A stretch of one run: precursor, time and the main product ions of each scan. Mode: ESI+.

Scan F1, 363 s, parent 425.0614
strong (>30%): 140.0524 157.0777
medium (5-30%): 99.0154 125.0299 126.0368 141.0554 142.0465 180.0792 183.0577 253.0977 270.9900
weak (<5%): 100.0206 132.9747 134.9730 153.0611 168.1396 184.0004 201.9928 203.9889 255.9515 257.9393 410.1768

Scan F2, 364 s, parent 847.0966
strong (>30%): 285.1026 397.0688 433.0443 434.0484 435.0439 436.0436
medium (5-30%): 263.1182 276.1411 286.1048 294.1482 385.2338 395.0713 396.0685 398.0696 399.0632 431.0478 432.0526 437.0422 845.4939
weak (<5%): 124.0782 140.0517 287.1025 288.0995 387.2461 388.2379 438.0400 447.0643 454.0093 485.0276 645.3228 713.0141 808.0021 843.5113

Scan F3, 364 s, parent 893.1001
strong (>30%): 447.0678 449.0648 483.0439 485.0426
medium (5-30%): 188.0515 241.0750 244.1302 285.1048 389.1125 391.1080 395.0715 397.0689 431.0475 433.0445 435.0419 448.0702 450.0672 451.0591 484.0451 486.0446 487.0409
weak (<5%): 134.0996 208.9948 219.0947 263.1210 264.1246 390.1064 396.0771 425.0823 428.0833 432.0552 434.0487 447.0124 482.9801 488.0430 489.0346

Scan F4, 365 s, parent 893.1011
strong (>30%): 447.0672 449.0645 483.0440 485.0409
medium (5-30%): 244.1325 285.1023 389.1068 395.0715 397.0664 431.0476 433.0438 435.0471 448.0682 450.0656 451.0660 484.0439 486.0443 487.0378
weak (<5%): 134.0975 135.0988 179.0004 188.0529 206.9979 241.0388 241.0781 286.1097 353.1274 399.0687 425.0903 432.0532 488.0371

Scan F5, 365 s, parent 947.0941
strong (>30%): 447.0666 449.0638 483.0442 485.0409 487.0376
medium (5-30%): 448.0690 450.0664 451.0615 484.0453 486.0443 489.0336
weak (<5%): 219.0955 241.0747 389.1062 391.1055 452.0647 488.0394

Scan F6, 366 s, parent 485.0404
strong (>30%): 447.0651 449.0646 483.0411 485.0406
medium (5-30%): 109.0634 138.0925 143.0256 145.0176 179.0043 188.0521 202.0609 206.9969 238.0417 240.0287 389.1086 446.0516 448.0685 450.0680 451.0619 452.0622
weak (<5%): 108.0515 134.0974 144.0320 152.0450 173.0280 180.0081 180.9958 182.9952 189.0550 204.0626 208.9950 219.0903 268.1236 321.1060 391.6675 392.1032

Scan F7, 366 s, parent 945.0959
strong (>30%): 447.0669 449.0640 483.0432 485.0403
medium (5-30%): 448.0694 450.0655 451.0593 484.0462 486.0436 487.0374
weak (<5%): 219.0943 389.1061 488.0379

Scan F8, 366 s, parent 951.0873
strong (>30%): 447.0674 449.0637 485.0404 487.0374
medium (5-30%): 448.0692 450.0664 451.0615 452.0628 483.0425 484.0454 486.0434 488.0386 489.0341
weak (<5%): 188.0508 241.0775 389.1090 391.1021 427.0836 453.0582 490.0378

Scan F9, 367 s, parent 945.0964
strong (>30%): 447.0672 449.0644 483.0438 485.0408
medium (5-30%): 448.0688 450.0671 451.0604 484.0465 486.0430 487.0383
weak (<5%): 389.1072 425.0859 488.0386

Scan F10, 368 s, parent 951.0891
strong (>30%): 447.0669 449.0644 485.0404 486.0435 487.0379
medium (5-30%): 448.0691 450.0661 451.0620 452.0637 483.0431 484.0447 488.0406 489.0334
weak (<5%): 208.9950 389.1075 391.1056 453.0634 490.0362

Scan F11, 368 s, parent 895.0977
strong (>30%): 447.0659 448.0681 449.0635 483.0430 485.0385 487.0355
medium (5-30%): 219.0957 395.0716 396.0725 397.0703 425.0876 431.0485 432.0513 433.0446 435.0400 448.9630 450.0659 451.0603 484.0445 484.9814 486.0424 488.0386 489.0344
weak (<5%): 206.9950 207.9958 241.0737 244.1328 268.1382 389.1072 391.0999 399.0644 433.1311 433.2928 434.0569 483.9935 893.0834

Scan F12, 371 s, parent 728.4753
strong (>30%): 728.4716
medium (5-30%): 149.1344 199.0442 292.2316 357.2685 413.2762 433.0269 485.0402 578.6461 702.3745 711.1948

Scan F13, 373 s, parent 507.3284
strong (>30%): 507.3281
medium (5-30%): 134.0909 136.0518 143.0302 171.0621 179.0038 219.0941 220.0999 224.9524 243.1180 259.1189 286.9235 288.9202 288.9862 290.9173 372.0370 431.0486 433.0427 489.5058

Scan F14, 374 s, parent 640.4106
strong (>30%): 640.4087
medium (5-30%): 136.0819 155.0672 171.0630 199.0574 240.0164 247.2056 287.1413 295.1083 553.2950
weak (<5%): 271.1527 444.2848

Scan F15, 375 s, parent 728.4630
strong (>30%): 728.4615
medium (5-30%): 109.0682 119.0791 140.0477 163.1127 222.1378 243.9413 315.1916 319.2271 395.0670 431.0499 433.0528 447.0741 478.2228 609.2915 691.2169 707.4658 724.5126

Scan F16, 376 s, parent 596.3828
strong (>30%): 596.3840
medium (5-30%): 140.0589 259.2821 262.0988 347.1653 509.2838 510.2751 510.8240 580.2428 593.4399
weak (<5%): 199.0932 216.1037 230.1094 289.1333 375.2052

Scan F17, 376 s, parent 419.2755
strong (>30%): 419.2740
medium (5-30%): 140.0542 141.0502 145.0960 152.0579 153.0450 154.0693 159.1155 161.1316 161.1702 168.1418 171.1210 173.1307 187.1164 187.1507 201.1656 213.1223 227.1811 242.0259 252.9904 258.9918 265.1385 285.2190 293.1297 333.1555 343.1539 361.1671 370.1759 383.2359 389.2238 417.3614
weak (<5%): 189.1236 211.1535 256.9897

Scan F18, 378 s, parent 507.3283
strong (>30%): 507.3264
medium (5-30%): 155.0690 157.0788 171.0585 219.0990 243.1201 281.1198 299.1288 300.1344
weak (<5%): 121.1068 127.0363 166.0506 188.0605 232.1345 242.2893 259.1161 358.2186 381.1841 431.0411 433.0405

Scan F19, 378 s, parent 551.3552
strong (>30%): 551.3559
medium (5-30%): 91.0603 197.0685 297.1815 301.1758 303.1454 435.3139 465.2545
weak (<5%): 265.1461

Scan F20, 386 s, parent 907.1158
strong (>30%): 447.0645 449.0639 483.0439 485.0402
medium (5-30%): 238.0396 299.1153 389.1066 409.0860 411.0824 412.0862 443.2450 445.0637 445.1202 446.2879 448.0694 448.1462 450.0670 451.0603 484.0413 486.0490 487.0347
weak (<5%): 138.0800 184.0671 188.0585 207.0007 241.0728 413.0773 427.0888 442.1937 445.0138 445.6750 446.0719 447.0137 484.0069 904.5749 905.4327

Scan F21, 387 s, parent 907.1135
strong (>30%): 445.0622 447.0649 449.0628 483.0441 485.0378
medium (5-30%): 220.0944 241.0747 299.1180 335.0975 353.1336 389.1115 409.0846 411.0842 442.2468 445.3093 446.0633 448.0663 450.0654 451.0608 482.9759 484.0493 486.0495 487.0335 488.0289 489.0344
weak (<5%): 207.0008 208.9876 219.0939 277.1379 412.0881 413.0975 441.2231 445.2739 446.2882 447.2903 449.0002

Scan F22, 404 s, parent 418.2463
strong (>30%): 418.2471
medium (5-30%): 178.0654 299.1992 374.2093
weak (<5%): 97.0124 129.0682 138.0277 140.0521 145.0982 153.0385 161.1321 168.0466 300.2046 356.1995

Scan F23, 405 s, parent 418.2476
strong (>30%): 418.2473
weak (<5%): 101.0618 109.1056 112.0245 119.0842 133.1019 140.0503 141.0617 147.0792 166.0655 168.0427 173.1309 175.1554 180.0313 215.1458 239.1338 257.1498 270.1247 281.1895 294.1493 299.2022 300.1946 304.3060 317.2184 336.9775 338.1953 354.1833 356.2106 357.2088 370.2166 373.2416 374.2097 415.7363

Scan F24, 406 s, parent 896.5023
strong (>30%): 321.1831 381.2037 418.2464 441.2250 501.2433
medium (5-30%): 353.2050 382.2055 413.2289 419.2484 420.2488 442.2288 502.2467 503.2502
weak (<5%): 95.0480 149.1295 199.1187 225.1575 229.1554 253.1879 254.2084 271.2064 299.1957 322.1825 339.1871 354.2104 381.1516 383.2135 396.2687 498.1909 502.4394 504.2311 636.8000 736.3317

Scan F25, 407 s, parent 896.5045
strong (>30%): 381.2033 418.2486 501.2441
medium (5-30%): 271.2030 299.2007 321.1811 353.2086 382.2049 419.2505 420.2448 441.2222 502.2497
weak (<5%): 147.1132 151.1109 187.1499 199.1484 235.1405 253.0004 257.1861 273.2081 281.1889 322.1826 339.1963 354.2169 397.2694 398.2639 399.2106 413.2284 421.2427 434.2112 442.2257 490.2018 503.2559

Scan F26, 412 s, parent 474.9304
strong (>30%): 132.9746 183.9976 185.9943 255.9514 257.9477 474.9301
medium (5-30%): 90.0332 99.0341 115.0098 122.9772 124.9743 130.0408 133.9776 134.9713 149.0291 166.0160 185.0027 201.9707 201.9951 203.9902 205.9868 217.9934 219.9789 221.9740 256.9504 258.9546 259.9445 286.9959 288.9887 290.9833 399.1757 472.9360
weak (<5%): 100.9994 139.0276 182.0143 222.9781

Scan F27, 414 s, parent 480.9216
strong (>30%): 132.9735 134.9711 183.9980 185.9953 203.9933 205.9866 257.9475 259.9452 261.9416 478.9245 480.9221
medium (5-30%): 126.9706 130.0425 133.9769 135.9738 136.9650 137.0270 139.0433 148.0360 149.0279 150.0334 166.0155 185.0016 186.9990 187.9896 204.9920 221.9727 255.9512 256.9500 258.9492 260.9478 262.9468 288.9933 290.9884 318.1137 477.9247

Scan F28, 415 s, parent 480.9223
strong (>30%): 132.9744 134.9714 183.9976 185.9939 257.9481 259.9449 478.9244 480.9214
medium (5-30%): 98.0065 124.9723 132.0374 133.9750 135.9737 139.0440 149.0261 150.0357 168.0123 170.0141 185.0005 186.9960 187.9919 201.9955 203.9933 205.9898 221.9711 222.9763 223.9658 255.9505 258.9498 260.9482 261.9415 262.9476 288.9887 290.9870 477.9310
weak (<5%): 256.9527

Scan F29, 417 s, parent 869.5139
strong (>30%): 869.5127
medium (5-30%): 334.1612 378.1302 691.2880 841.5096
weak (<5%): 848.2920

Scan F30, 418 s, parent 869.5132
strong (>30%): 869.5118
weak (<5%): 74.0253 234.1626 418.2635 443.7500 444.2047 626.3914 742.4208 841.5203 865.1772 867.4344

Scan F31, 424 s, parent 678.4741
strong (>30%): 319.2232
medium (5-30%): 107.0489 123.0409 129.0684 133.1040 219.0973 259.1284 319.1607 320.2270 358.2723 367.2213 374.2141 385.2360 386.2383 467.1936 675.4733 676.4633

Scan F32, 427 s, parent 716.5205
strong (>30%): 319.2213 420.2857
medium (5-30%): 320.2264 421.2881 422.2943
weak (<5%): 321.2214 418.2437 419.2449 422.1740 446.2049 714.4368

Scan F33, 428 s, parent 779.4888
strong (>30%): 420.2871 779.4914
medium (5-30%): 241.1375 271.1627 291.1954 344.1845 358.2201 361.2052 372.2339 374.2187 384.2176 384.2514 390.2490 409.2712 418.2562 421.2898 422.2933 443.2442 465.2628 509.2624 511.2861 762.9390 776.3945
weak (<5%): 133.1028 175.1438 183.0551 293.2043 347.1916 402.2720 444.2094 512.2977

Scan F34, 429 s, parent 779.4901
strong (>30%): 420.2862 779.4882
medium (5-30%): 60.0853 107.0725 166.0737 171.1262 201.1119 251.2042 291.1908 292.1938 293.2057 337.1597 372.2364 373.2404 383.2202 390.2520 509.2643 510.2795 511.2849 512.2902 560.4249 776.4858 777.4337 777.4726
weak (<5%): 161.1308 309.2384 382.1940 408.2902 418.2451 421.2957 509.2037

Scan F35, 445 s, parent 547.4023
strong (>30%): 293.1758 311.1885 329.1988
medium (5-30%): 312.1908 330.2014 331.2337 547.4009
weak (<5%): 129.0676 224.1225 294.1792 295.2093 313.2008 331.1994 333.1950 352.2074 420.2243 476.2209 506.2524

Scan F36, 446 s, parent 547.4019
strong (>30%): 311.1869 329.1982
medium (5-30%): 293.1801 312.1931 313.1958 330.2007 547.4007
weak (<5%): 97.0112 107.0835 140.0511 143.0903 165.0031 219.1677 237.2127 294.1805 295.1777 311.2810 315.1862 330.3244 331.2154 333.1956 381.3024 463.1985 530.2352

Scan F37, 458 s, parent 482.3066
strong (>30%): 482.3063
medium (5-30%): 126.0366 154.0581 166.0645 182.0666 210.0955 246.1076 278.1613 299.0588 314.1951 330.2122 334.1820 335.1877 343.1927 348.2246 361.2001 362.2223 402.2499 440.2927
weak (<5%): 232.1132

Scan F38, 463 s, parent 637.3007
strong (>30%): 561.2498 562.2554 637.3015
medium (5-30%): 227.1461 365.1470 458.2085 467.3655 473.1941 473.2337 487.2453 488.2120 489.2726 491.2385 503.2458 505.2549 517.2553 533.2606 534.2563 546.2590 547.2702 562.1187 563.2619 563.3683 564.2593 574.2585 575.2484 583.2688

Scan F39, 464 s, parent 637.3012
strong (>30%): 561.2480 562.2515 637.3019
medium (5-30%): 517.2576 533.2554 546.2628 547.2737 563.2643
weak (<5%): 107.0828 140.0692 150.1381 203.1249 359.1696 461.2339 473.1939 474.2393 480.2483 487.2184 488.2211 489.2197 515.2463 517.2170 531.2419 534.2560 543.2294 544.2401 547.2253 548.2685 552.2731 561.3495 562.1796 564.2604 565.2653 579.2598 591.2462 635.2934

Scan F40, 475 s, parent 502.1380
strong (>30%): 374.2503
medium (5-30%): 129.0683 144.0896 145.0994 159.1174 166.0671 185.1325 342.2264 375.2538 376.2453 406.2147 502.1348
weak (<5%): 105.0673 106.0754 107.0809 113.0427 116.0536 117.0703 119.0871 138.0448 139.0476 143.0860 161.1298 177.0724 179.0788 179.9673 193.0878 206.1097 290.1845 343.2320 375.2115 377.2422 387.1483 467.3053

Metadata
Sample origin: Alcyonacea (coral)
Acquired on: maXis 4G
Preparation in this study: Extracts analysed on a maXis 4G Q-TOF mass spectrometer.
Study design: Extracts of coral samples and some cyanobacterial collections were profiled by LC-MS/MS for a GNPS molecular networking survey.
Sample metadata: method: maXis 4G, LC-MS/MS; material: coral extract
Data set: SIO coral
